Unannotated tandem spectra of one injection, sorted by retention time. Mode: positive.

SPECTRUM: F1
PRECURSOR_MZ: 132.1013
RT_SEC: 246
Product m/z       RelativeIntensity
86.097            1000
90.946            75
113.031           95
113.962           73
132.103           973

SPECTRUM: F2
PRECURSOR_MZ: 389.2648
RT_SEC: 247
Product m/z       RelativeIntensity
86.099            213
145.098           236
159.118           285
169.100           228
171.111           232
213.160           194
335.243           259
351.233           224
353.248           936
369.241           407
371.257           1000
372.256           532
373.275           350
387.263           202

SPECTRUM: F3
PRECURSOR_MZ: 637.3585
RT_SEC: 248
Product m/z       RelativeIntensity
180.100           127
267.171           197
299.135           172
311.090           314
343.168           154
351.084           168
353.099           205
466.232           549
467.239           402
468.251           143
591.316           1000
592.323           201
635.322           223
637.355           352

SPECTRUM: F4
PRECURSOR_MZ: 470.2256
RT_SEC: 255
Product m/z       RelativeIntensity
89.058            41
116.072           52
137.060           53
213.101           66
229.151           56
250.092           41
285.129           60
317.148           43
327.131           64
345.144           1000
346.144           192
347.157           62
468.670           50
470.229           522

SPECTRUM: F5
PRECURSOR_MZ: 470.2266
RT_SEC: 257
Product m/z       RelativeIntensity
199.121           52
213.139           45
227.110           54
263.120           45
317.146           67
345.142           1000
346.146           114
454.223           60
462.219           55
467.212           46
467.270           102
468.172           55
468.330           46
470.226           577

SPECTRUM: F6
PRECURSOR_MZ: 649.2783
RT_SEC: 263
Product m/z       RelativeIntensity
167.071           227
177.050           153
191.065           171
201.058           187
213.053           273
335.091           556
336.092           229
355.119           256
367.116           586
385.129           433
386.124           227
473.225           200
619.271           240
649.280           1000

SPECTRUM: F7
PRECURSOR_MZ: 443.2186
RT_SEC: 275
Product m/z       RelativeIntensity
137.057           696
217.050           156
237.145           140
243.209           169
250.143           497
267.169           951
325.104           167
351.083           120
353.098           133
354.183           175
406.283           140
407.271           127
441.244           264
443.215           1000

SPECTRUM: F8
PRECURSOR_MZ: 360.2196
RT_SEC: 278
Product m/z       RelativeIntensity
97.063            67
123.114           56
149.092           74
201.164           83
202.221           76
211.145           87
219.178           62
223.177           61
237.185           109
247.148           97
343.188           443
344.198           98
358.365           1000
360.216           554

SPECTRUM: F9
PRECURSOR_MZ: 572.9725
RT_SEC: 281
Product m/z       RelativeIntensity
110.071           207
120.081           260
143.081           604
191.083           994
211.142           251
219.075           399
393.209           319
436.257           211
492.286           207
500.282           1000
529.208           300
532.284           195
547.220           241
570.260           235

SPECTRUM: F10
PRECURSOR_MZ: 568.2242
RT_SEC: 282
Product m/z       RelativeIntensity
393.208           141
394.210           56
411.221           503
429.226           339
430.227           122
447.238           312
465.250           67
491.180           65
509.184           73
527.198           405
528.207           132
545.208           1000
546.213           254
563.220           107

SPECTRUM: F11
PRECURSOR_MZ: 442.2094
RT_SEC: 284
Product m/z       RelativeIntensity
137.059           722
145.026           206
177.052           418
250.144           135
267.166           185
308.067           441
309.076           156
344.661           132
349.218           126
351.088           528
353.180           277
353.681           132
439.182           159
442.207           1000

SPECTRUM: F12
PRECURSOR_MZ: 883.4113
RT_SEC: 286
Product m/z       RelativeIntensity
137.060           312
177.054           789
250.138           196
293.145           207
308.068           815
325.102           316
351.084           967
373.271           198
439.184           418
617.251           279
879.375           248
880.387           211
881.398           312
883.418           1000

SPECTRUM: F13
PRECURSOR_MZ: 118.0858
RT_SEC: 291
Product m/z       RelativeIntensity
95.940            81
118.089           1000

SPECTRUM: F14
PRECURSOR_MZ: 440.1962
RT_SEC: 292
Product m/z       RelativeIntensity
117.034           99
145.028           387
146.032           50
177.052           1000
178.057           149
265.087           67
265.157           68
291.129           58
307.093           116
325.101           127
351.085           136
387.246           66
420.258           63
438.274           52

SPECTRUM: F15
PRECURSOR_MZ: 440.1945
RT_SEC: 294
Product m/z       RelativeIntensity
117.036           173
145.029           267
149.060           134
160.120           67
177.051           1000
178.060           208
265.081           73
307.098           109
325.105           63
326.113           96
351.085           82
413.205           161
438.232           101
440.195           68

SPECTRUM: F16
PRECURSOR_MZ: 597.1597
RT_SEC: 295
Product m/z       RelativeIntensity
137.058           188
284.064           128
315.089           406
316.091           86
329.062           120
330.073           93
417.088           98
462.092           913
463.094           210
505.115           184
506.121           89
594.327           121
595.341           98
597.161           1000

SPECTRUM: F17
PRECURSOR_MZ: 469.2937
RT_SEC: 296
Product m/z       RelativeIntensity
355.260           757
401.250           256
410.259           620
411.221           365
419.263           777
428.267           436
428.768           284
429.228           668
447.240           908
448.243           300
457.785           670
458.288           270
465.250           1000
466.256           314

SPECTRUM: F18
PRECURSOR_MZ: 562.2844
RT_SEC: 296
Product m/z       RelativeIntensity
174.094           177
183.115           175
209.129           172
213.163           208
227.145           206
319.245           256
337.246           403
338.255           256
355.262           330
428.299           1000
430.303           175
446.306           750
464.318           349
482.323           763

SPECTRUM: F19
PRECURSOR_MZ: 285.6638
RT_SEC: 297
Product m/z       RelativeIntensity
150.063           97
185.095           85
191.097           110
203.055           95
206.118           163
215.116           380
218.118           124
224.122           1000
233.129           632
242.133           362
251.139           387
260.145           829
263.147           97
272.155           590

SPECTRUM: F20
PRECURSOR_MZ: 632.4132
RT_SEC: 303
Product m/z       RelativeIntensity
161.130           233
177.056           341
183.116           233
195.137           314
349.145           278
355.267           641
356.269           238
373.276           372
411.219           265
429.166           233
447.243           542
465.236           265
629.285           287
632.414           1000

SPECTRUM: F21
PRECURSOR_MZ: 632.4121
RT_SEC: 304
Product m/z       RelativeIntensity
81.070            301
145.086           283
173.137           272
195.137           277
347.124           723
355.266           486
373.273           769
374.274           335
465.258           387
483.261           301
623.410           289
629.265           526
630.267           324
632.410           1000

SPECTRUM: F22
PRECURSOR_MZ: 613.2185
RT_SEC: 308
Product m/z       RelativeIntensity
145.029           148
146.029           69
147.044           52
161.064           47
177.053           1000
178.058           154
258.943           65
349.065           68
378.095           153
420.148           90
437.165           247
571.272           55
611.563           57
613.214           596

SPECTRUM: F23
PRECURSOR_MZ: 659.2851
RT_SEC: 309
Product m/z       RelativeIntensity
104.051           72
120.079           122
145.028           166
177.053           1000
180.103           96
181.801           78
307.090           98
351.088           96
439.183           94
454.251           76
571.773           94
615.239           122
639.445           120
659.285           227

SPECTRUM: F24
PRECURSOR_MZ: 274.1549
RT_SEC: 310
Product m/z       RelativeIntensity
143.083           293
206.119           342
214.107           288
215.120           386
224.122           690
226.130           261
233.127           1000
241.125           283
250.131           701
254.144           576
260.140           418
263.152           250
272.152           924
274.154           391

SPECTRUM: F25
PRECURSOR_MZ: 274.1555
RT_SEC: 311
Product m/z       RelativeIntensity
77.923            164
95.086            160
224.126           840
233.130           892
243.132           171
251.249           149
255.158           375
256.114           156
256.162           175
258.101           175
260.142           732
263.149           1000
264.156           152
272.155           640

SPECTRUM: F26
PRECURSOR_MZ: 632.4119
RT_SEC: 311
Product m/z       RelativeIntensity
147.113           45
195.134           44
355.264           130
356.264           56
373.276           53
418.251           61
429.229           139
446.284           77
447.241           276
448.242           86
465.249           101
605.408           64
614.398           51
632.410           1000

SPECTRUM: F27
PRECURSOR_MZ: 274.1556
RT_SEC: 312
Product m/z       RelativeIntensity
133.103           154
135.116           151
195.141           246
213.099           184
215.122           456
224.124           353
233.127           596
241.125           195
242.134           357
260.144           217
262.837           151
263.151           526
272.152           1000
274.158           302

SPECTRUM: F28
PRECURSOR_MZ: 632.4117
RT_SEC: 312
Product m/z       RelativeIntensity
213.161           65
321.172           50
353.251           55
355.261           136
356.266           49
371.259           48
373.275           65
411.216           55
429.229           139
447.247           322
448.244           66
465.252           79
614.398           48
632.415           1000

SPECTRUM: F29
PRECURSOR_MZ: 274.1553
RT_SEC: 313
Product m/z       RelativeIntensity
149.129           298
192.091           200
206.110           273
214.097           302
215.117           371
224.124           327
226.043           244
233.129           1000
235.116           210
250.126           293
251.138           356
260.142           371
263.142           371
272.155           883

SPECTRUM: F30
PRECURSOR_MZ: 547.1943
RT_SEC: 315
Product m/z       RelativeIntensity
119.047           141
140.068           141
147.043           875
148.044           155
229.086           161
275.069           135
323.128           131
351.119           190
368.125           180
383.148           1000
426.183           176
509.227           172
545.285           127
545.337           186

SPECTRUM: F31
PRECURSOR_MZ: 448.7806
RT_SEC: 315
Product m/z       RelativeIntensity
119.087           137
271.201           137
355.259           146
373.276           181
410.258           154
411.223           200
411.261           140
419.259           150
428.266           269
429.235           194
437.271           373
437.775           183
446.275           381
447.244           1000

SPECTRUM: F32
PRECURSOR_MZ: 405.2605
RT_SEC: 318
Product m/z       RelativeIntensity
147.082           192
189.111           162
260.084           175
351.228           179
353.249           231
370.240           162
371.252           209
385.192           175
385.304           197
389.259           218
390.277           312
403.149           175
403.241           171
405.259           1000

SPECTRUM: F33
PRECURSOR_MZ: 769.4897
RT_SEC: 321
Product m/z       RelativeIntensity
109.100           43
147.043           48
209.153           56
279.231           1000
280.233           195
353.250           76
355.261           159
356.262           131
371.250           94
373.276           258
374.275           74
391.281           117
405.159           65
406.173           56

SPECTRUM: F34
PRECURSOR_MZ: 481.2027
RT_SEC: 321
Product m/z       RelativeIntensity
209.129           118
317.174           390
335.187           1000
335.238           190
336.194           244
353.198           963
354.206           124
371.211           149
376.213           114
427.284           100
428.291           117
444.293           197
462.301           454
463.303           198

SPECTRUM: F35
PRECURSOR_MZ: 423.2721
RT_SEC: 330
Product m/z       RelativeIntensity
201.155           199
203.142           229
279.229           216
299.134           208
323.240           309
341.244           186
343.270           199
351.235           284
354.243           186
373.279           394
387.247           212
405.264           508
421.258           267
423.277           1000

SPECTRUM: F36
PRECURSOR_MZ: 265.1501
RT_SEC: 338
Product m/z       RelativeIntensity
170.075           167
189.078           117
191.105           154
192.095           144
198.100           110
215.114           391
224.122           886
225.127           227
233.129           465
242.133           1000
242.291           120
244.030           201
254.141           130
263.153           197

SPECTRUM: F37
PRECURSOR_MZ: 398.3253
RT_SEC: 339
Product m/z       RelativeIntensity
86.100            90
115.888           72
131.081           72
163.051           90
181.121           90
206.084           81
251.175           99
257.208           134
269.198           90
275.199           72
282.178           74
343.224           106
396.241           72
398.325           1000

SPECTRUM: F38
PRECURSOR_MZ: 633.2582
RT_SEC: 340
Product m/z       RelativeIntensity
133.085           173
225.107           142
244.113           161
255.111           136
271.140           178
286.135           147
299.136           887
301.125           159
324.106           201
327.134           142
327.165           142
335.194           150
351.083           595
633.256           1000

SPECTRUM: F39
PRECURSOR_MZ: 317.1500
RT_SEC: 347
Product m/z       RelativeIntensity
111.078           169
134.103           108
139.113           98
178.052           163
180.100           1000
235.144           135
237.144           114
252.094           92
261.185           102
277.109           105
288.169           89
299.200           92
303.172           314
315.199           108

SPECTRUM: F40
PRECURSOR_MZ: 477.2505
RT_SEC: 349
Product m/z       RelativeIntensity
75.027            61
92.053            93
175.113           91
227.143           105
335.189           116
353.198           133
413.230           63
428.292           322
431.249           196
446.313           76
449.255           1000
450.256           166
475.223           72
477.250           244

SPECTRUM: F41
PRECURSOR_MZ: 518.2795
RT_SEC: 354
Product m/z       RelativeIntensity
395.228           157
413.236           424
414.240           144
431.247           392
432.248           282
449.258           605
450.259           128
467.264           451
468.268           168
477.252           193
495.263           1000
496.270           76
515.370           82
518.277           81

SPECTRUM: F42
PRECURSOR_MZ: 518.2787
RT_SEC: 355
Product m/z       RelativeIntensity
395.228           141
413.235           413
414.243           96
431.247           535
432.258           100
449.257           468
450.265           234
467.268           438
468.272           129
485.275           83
495.263           1000
496.267           191
513.268           115
515.299           69

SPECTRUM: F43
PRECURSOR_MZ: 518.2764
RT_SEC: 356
Product m/z       RelativeIntensity
131.051           46
395.222           137
396.224           80
413.233           178
414.239           76
431.248           324
432.266           67
449.260           507
450.252           93
467.271           335
495.267           1000
496.259           145
515.287           61
515.358           72

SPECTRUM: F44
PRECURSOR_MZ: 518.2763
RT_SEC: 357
Product m/z       RelativeIntensity
395.226           95
413.240           412
414.246           125
431.246           482
448.251           107
449.258           686
450.258           245
465.247           96
467.263           455
495.260           1000
496.265           183
515.347           122
516.275           103
518.276           130

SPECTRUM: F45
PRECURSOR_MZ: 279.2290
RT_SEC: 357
Product m/z       RelativeIntensity
77.088            480
107.084           753
121.099           624
175.088           480
193.151           520
197.103           545
203.061           649
216.114           662
225.136           714
237.139           1000
246.135           805
248.145           818
269.103           714
270.147           559

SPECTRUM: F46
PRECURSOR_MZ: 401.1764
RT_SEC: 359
Product m/z       RelativeIntensity
159.091           65
185.104           49
241.198           78
245.117           55
281.146           50
303.091           63
304.131           79
343.210           52
381.303           68
382.305           76
389.735           52
399.212           50
399.317           62
401.177           1000

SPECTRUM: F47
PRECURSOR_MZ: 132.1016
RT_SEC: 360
Product m/z       RelativeIntensity
86.097            1000
132.102           638

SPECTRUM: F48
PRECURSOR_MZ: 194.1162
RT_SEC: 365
Product m/z       RelativeIntensity
120.076           155
133.039           155
135.043           55
136.117           125
161.060           290
194.113           1000

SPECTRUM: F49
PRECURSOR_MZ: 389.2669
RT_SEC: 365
Product m/z       RelativeIntensity
147.113           208
159.118           307
161.136           236
175.145           222
199.149           184
207.140           401
269.197           198
337.246           486
353.247           382
355.267           189
356.260           307
371.252           241
373.270           429
389.272           1000

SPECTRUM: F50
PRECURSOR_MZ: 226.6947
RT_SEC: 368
Product m/z       RelativeIntensity
86.097            131
88.020            151
97.080            231
135.116           141
139.128           151
176.021           176
180.053           161
189.156           151
204.103           221
204.192           1000
205.013           226
207.187           236
213.203           166
225.143           191

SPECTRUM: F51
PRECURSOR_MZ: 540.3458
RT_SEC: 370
Product m/z       RelativeIntensity
135.118           90
137.060           109
142.026           1000
147.115           81
151.107           75
161.134           79
177.052           75
269.060           75
399.328           292
486.296           89
506.310           105
537.140           113
537.341           87
538.343           83

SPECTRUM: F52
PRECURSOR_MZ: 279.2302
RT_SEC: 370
Product m/z       RelativeIntensity
123.118           282
149.016           290
158.019           226
163.071           234
164.082           298
184.091           242
224.172           355
225.128           758
237.145           258
237.157           314
245.137           452
246.145           516
260.140           444
279.227           1000

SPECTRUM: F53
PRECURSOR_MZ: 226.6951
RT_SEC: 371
Product m/z       RelativeIntensity
121.076           259
130.060           469
146.106           383
151.126           296
165.147           407
176.022           321
177.017           259
186.952           457
193.162           222
204.196           1000
207.093           222
221.196           284
222.215           457
225.176           383

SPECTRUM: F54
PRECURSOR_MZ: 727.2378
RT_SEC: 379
Product m/z       RelativeIntensity
89.061            95
147.044           1000
148.050           97
167.071           178
245.079           436
324.102           81
337.233           76
339.125           124
367.117           180
368.133           83
371.111           112
399.135           323
563.185           368
564.200           83

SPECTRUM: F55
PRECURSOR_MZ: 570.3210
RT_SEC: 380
Product m/z       RelativeIntensity
118.088           46
123.046           41
147.040           45
162.111           1000
163.114           74
409.209           47
469.330           34
495.764           38
497.143           33
511.239           113
549.288           47
561.168           55
568.396           42
570.323           245

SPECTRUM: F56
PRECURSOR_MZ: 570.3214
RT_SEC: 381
Product m/z       RelativeIntensity
129.104           46
147.044           78
148.045           70
162.112           1000
167.072           53
253.110           43
293.258           46
373.231           51
492.558           57
498.339           47
511.242           162
567.335           48
568.572           47
570.319           484

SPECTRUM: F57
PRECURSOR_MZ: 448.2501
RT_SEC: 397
Product m/z       RelativeIntensity
93.071            123
117.066           116
122.025           322
131.083           258
143.080           171
163.144           128
183.124           116
195.136           112
213.125           96
415.318           313
416.322           139
445.368           187
446.333           103
448.248           1000

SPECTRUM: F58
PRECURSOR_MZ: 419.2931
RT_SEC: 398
Product m/z       RelativeIntensity
81.072            184
119.084           231
144.011           205
147.114           217
161.998           187
162.022           786
215.182           220
221.153           223
357.280           267
358.283           1000
376.291           356
399.327           303
402.276           736
419.293           582

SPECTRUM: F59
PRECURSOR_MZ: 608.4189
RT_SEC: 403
Product m/z       RelativeIntensity
247.165           69
357.276           1000
358.278           234
395.224           93
413.233           229
414.238           64
431.246           366
432.245           84
447.239           97
449.256           437
450.262           87
467.267           170
599.412           70
608.418           877

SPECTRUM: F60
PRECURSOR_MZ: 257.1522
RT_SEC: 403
Product m/z       RelativeIntensity
107.084           154
109.102           92
164.073           105
170.077           129
178.094           118
184.093           250
203.057           113
216.124           268
225.132           1000
233.127           182
234.138           945
243.145           258
246.145           456
255.153           129

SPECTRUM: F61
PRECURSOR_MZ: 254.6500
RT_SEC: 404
Product m/z       RelativeIntensity
109.102           120
157.018           127
170.078           389
173.086           140
178.091           251
179.079           124
197.099           109
207.120           122
216.134           104
225.131           889
233.122           118
234.136           1000
243.144           177
246.148           118

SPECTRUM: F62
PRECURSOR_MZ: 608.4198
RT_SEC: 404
Product m/z       RelativeIntensity
215.179           65
357.279           731
358.281           236
395.222           70
413.237           307
414.243           84
431.244           287
432.250           97
447.238           73
449.255           370
450.259           144
467.267           123
599.416           128
608.421           1000

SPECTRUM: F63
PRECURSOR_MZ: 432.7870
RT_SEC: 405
Product m/z       RelativeIntensity
357.276           863
358.284           190
395.225           194
396.225           113
403.265           280
403.767           179
412.273           1000
412.774           370
413.237           515
414.238           155
421.278           847
421.777           287
422.280           112
431.246           754

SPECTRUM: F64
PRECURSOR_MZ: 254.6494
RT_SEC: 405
Product m/z       RelativeIntensity
81.073            147
119.087           154
167.088           115
170.077           176
188.092           142
197.103           254
201.113           127
207.123           313
225.132           704
233.130           169
234.136           1000
239.086           103
242.137           108
243.142           433

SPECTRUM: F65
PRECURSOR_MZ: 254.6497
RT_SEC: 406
Product m/z       RelativeIntensity
107.088           217
109.100           115
152.083           89
161.069           120
177.084           129
184.095           97
197.101           97
216.128           200
217.191           82
225.082           117
225.133           738
233.127           184
234.136           1000
246.150           171

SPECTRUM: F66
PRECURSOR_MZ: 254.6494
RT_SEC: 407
Product m/z       RelativeIntensity
95.088            109
147.116           89
161.130           118
170.080           225
184.092           157
187.095           93
204.104           125
216.128           175
225.131           989
233.129           289
234.136           1000
237.083           96
237.141           164
243.143           396

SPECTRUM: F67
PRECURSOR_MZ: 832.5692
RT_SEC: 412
Product m/z       RelativeIntensity
268.261           37
299.256           383
300.259           79
422.266           65
423.269           21
437.195           86
438.199           25
440.275           1000
441.280           243
442.285           26

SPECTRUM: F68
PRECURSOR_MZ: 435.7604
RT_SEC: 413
Product m/z       RelativeIntensity
147.118           87
210.963           130
275.200           123
299.257           1000
357.277           370
358.282           198
412.772           187
413.227           171
413.272           106
414.236           141
421.771           146
422.260           172
431.244           201
435.759           205

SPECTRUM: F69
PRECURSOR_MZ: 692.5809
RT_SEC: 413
Product m/z       RelativeIntensity
252.267           67
264.264           44
279.222           21
282.278           983
283.278           216
284.284           32
300.289           1000
301.292           179
302.293           27
357.287           22

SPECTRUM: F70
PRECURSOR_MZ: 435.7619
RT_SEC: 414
Product m/z       RelativeIntensity
95.085            50
123.118           62
136.929           108
155.008           83
268.264           194
299.221           50
299.258           1000
357.277           158
358.285           76
404.785           60
412.778           97
413.285           63
422.269           103
435.762           201

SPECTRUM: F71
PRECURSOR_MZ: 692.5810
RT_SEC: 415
Product m/z       RelativeIntensity
137.056           27
211.206           41
252.226           32
252.266           126
264.270           31
282.277           1000
283.281           194
300.287           882
301.293           230
319.161           29
357.281           41
408.288           34
413.283           25
657.014           27

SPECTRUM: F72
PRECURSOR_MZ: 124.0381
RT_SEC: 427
Product m/z       RelativeIntensity
84.961            58
113.961           75
124.037           1000

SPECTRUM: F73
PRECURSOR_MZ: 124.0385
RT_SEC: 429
Product m/z       RelativeIntensity
78.031            42
83.061            55
84.958            46
113.967           72
124.040           1000

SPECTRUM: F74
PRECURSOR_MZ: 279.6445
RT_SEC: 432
Product m/z       RelativeIntensity
81.072            316
104.107           389
121.100           295
137.027           316
140.026           337
151.144           453
180.958           642
184.072           1000
210.155           347
211.047           358
228.974           368
233.145           347
234.998           358
272.133           347

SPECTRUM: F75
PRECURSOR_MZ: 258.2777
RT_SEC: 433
Product m/z       RelativeIntensity
111.120           26
136.930           23
158.998           30
170.074           27
184.092           31
198.080           28
207.135           35
212.078           33
236.115           24
240.269           27
241.273           64
250.753           41
256.292           68
258.276           1000

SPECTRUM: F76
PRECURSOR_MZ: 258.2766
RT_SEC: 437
Product m/z       RelativeIntensity
82.068            51
161.140           68
167.021           45
171.067           68
172.956           57
177.028           83
189.069           68
204.018           49
234.116           49
239.034           47
240.278           70
256.259           64
256.300           204
258.278           1000

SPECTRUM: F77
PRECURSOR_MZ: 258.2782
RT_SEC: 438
Product m/z       RelativeIntensity
91.055            87
118.919           78
119.082           69
154.938           105
231.094           90
233.083           84
234.933           39
240.137           69
247.067           54
255.158           51
256.305           72
258.278           1000

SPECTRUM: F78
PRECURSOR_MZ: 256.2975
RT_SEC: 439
Product m/z       RelativeIntensity
97.065            53
125.973           57
159.003           68
166.193           70
179.060           104
197.078           53
212.106           47
219.213           49
223.048           78
223.235           72
224.101           66
225.130           57
232.088           49
256.298           1000

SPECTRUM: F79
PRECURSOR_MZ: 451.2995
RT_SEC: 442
Product m/z       RelativeIntensity
76.023            58
81.072            176
95.086            156
116.016           48
121.099           86
149.134           90
162.022           274
179.047           1000
180.050           50
273.252           56
282.278           52
313.272           553
314.276           85
451.294           186

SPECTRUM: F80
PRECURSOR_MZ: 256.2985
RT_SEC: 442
Product m/z       RelativeIntensity
80.949            55
81.073            59
89.058            75
97.099            55
111.080           70
125.095           70
126.865           80
172.094           57
225.134           77
229.085           73
238.222           59
239.111           68
239.147           102
256.298           1000

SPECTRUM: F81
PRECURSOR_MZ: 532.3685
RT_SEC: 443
Product m/z       RelativeIntensity
81.072            19
201.068           167
202.073           23
213.121           47
219.169           24
260.116           113
303.174           21
328.373           19
457.358           22
467.286           19
515.397           19
529.307           25
530.343           18
532.367           1000

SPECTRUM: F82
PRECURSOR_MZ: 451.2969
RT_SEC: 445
Product m/z       RelativeIntensity
162.021           26
179.047           100
216.060           27
282.277           104
283.286           25
313.273           1000
314.275           140
393.237           57
436.280           179
437.283           33
451.295           22

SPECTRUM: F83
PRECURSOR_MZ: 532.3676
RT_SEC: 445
Product m/z       RelativeIntensity
158.042           36
176.989           43
195.118           49
201.065           105
202.077           46
212.112           37
260.115           108
457.220           40
473.252           37
493.418           38
494.280           48
529.221           48
529.316           87
532.366           1000

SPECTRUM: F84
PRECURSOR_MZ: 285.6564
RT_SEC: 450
Product m/z       RelativeIntensity
91.057            457
95.089            628
104.108           1000
149.119           443
154.945           414
184.071           600
207.061           428
210.007           514
210.961           486
241.124           428
267.132           457
272.154           443
277.069           471
277.152           729

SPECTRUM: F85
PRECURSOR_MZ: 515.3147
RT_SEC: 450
Product m/z       RelativeIntensity
86.098            62
104.107           477
105.111           57
146.979           117
184.073           81
240.096           56
313.271           207
459.248           1000
460.252           138
478.332           44
479.332           56
496.336           61
513.356           54
515.315           479

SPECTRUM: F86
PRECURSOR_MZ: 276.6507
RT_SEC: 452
Product m/z       RelativeIntensity
81.073            768
95.086            1000
96.897            393
110.032           500
113.057           464
147.029           679
170.911           482
184.081           589
191.144           428
216.977           447
233.042           500
244.271           393
254.994           518
259.083           518

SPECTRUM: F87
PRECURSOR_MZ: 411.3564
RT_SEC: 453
Product m/z       RelativeIntensity
84.079            352
130.089           211
150.062           253
184.072           188
187.077           230
246.139           178
277.155           211
340.226           301
348.325           296
364.221           202
374.265           174
391.273           202
409.344           221
411.362           1000

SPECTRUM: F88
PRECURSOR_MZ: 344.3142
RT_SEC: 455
Product m/z       RelativeIntensity
88.075            227
93.070            235
225.075           244
253.285           277
259.123           252
271.294           260
281.268           244
281.307           269
283.279           504
292.302           227
304.951           260
328.319           437
342.367           361
344.310           1000

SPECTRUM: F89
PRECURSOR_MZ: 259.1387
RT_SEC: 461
Product m/z       RelativeIntensity
111.004           131
112.046           141
118.923           452
136.931           693
154.942           462
162.069           186
172.952           216
190.962           1000
192.993           196
212.961           126
228.974           126
229.975           131
238.829           171
248.125           427

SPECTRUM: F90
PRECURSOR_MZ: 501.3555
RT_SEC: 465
Product m/z       RelativeIntensity
149.138           38
175.149           47
313.265           41
337.260           53
443.250           133
444.253           66
459.251           161
475.169           40
492.283           41
497.194           39
499.297           49
499.347           80
499.372           109
501.353           1000

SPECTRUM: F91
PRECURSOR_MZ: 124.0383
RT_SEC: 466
Product m/z       RelativeIntensity
80.050            207
124.038           1000

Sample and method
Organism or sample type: Mus musculus
Mass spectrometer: maXis
Treatment: high-fat diet
Time: 5 months
Extract: ethanol-water (9:1)
Method: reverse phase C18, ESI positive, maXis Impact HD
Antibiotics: none
Strain: C57Bl/6
Material: feces
Health: FVB, NASH driven HCC
Study: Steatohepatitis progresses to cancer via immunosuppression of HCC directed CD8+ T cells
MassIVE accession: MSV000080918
